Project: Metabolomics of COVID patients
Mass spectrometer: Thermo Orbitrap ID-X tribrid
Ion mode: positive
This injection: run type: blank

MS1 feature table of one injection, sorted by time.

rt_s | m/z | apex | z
865 | 234.886 | 2.5e5 | -
865 | 150.016 | 2.4e5 | -
865 | 124.976 | 2.2e5 | -
865 | 228.895 | 1.9e5 | -
865 | 250.901 | 1.8e5 | -
865 | 122.957 | 1.8e5 | -
865 | 141.959 | 1.8e5 | -
865 | 201.044 | 1.8e5 | -
865 | 78.949 | 1.5e5 | -
866 | 143.959 | 4.9e5 | -
866 | 194.980 | 1.7e5 | -
866 | 129.980 | 1.6e5 | -
866 | 140.951 | 1.6e5 | -
866 | 88.969 | 3.0e6 | -
866 | 164.985 | 1.0e6 | -
866 | 262.916 | 7.2e5 | -
866 | 133.959 | 3.0e5 | -
866 | 110.957 | 2.7e5 | -
866 | 99.935 | 2.0e5 | -
866 | 170.906 | 1.8e5 | -
866 | 315.075 | 1.5e5 | -
866 | 376.857 | 1.4e5 | -
867 | 132.903 | 1.8e6 | -
867 | 89.961 | 1.4e6 | -
867 | 120.959 | 9.8e5 | -
867 | 130.963 | 6.6e5 | -
867 | 248.901 | 4.4e5 | -
867 | 191.023 | 3.5e5 | -
867 | 160.953 | 2.6e5 | -
867 | 144.981 | 3.3e6 | -
867 | 108.959 | 1.5e6 | -
867 | 106.944 | 7.1e5 | -
867 | 90.949 | 6.8e5 | -
867 | 162.991 | 5.1e5 | -
867 | 218.911 | 3.2e5 | -
867 | 124.973 | 3.2e5 | -
867 | 257.070 | 1.9e5 | -
867 | 104.948 | 2.3e6 | -
867 | 102.970 | 2.3e6 | -
867 | 118.944 | 1.4e6 | -
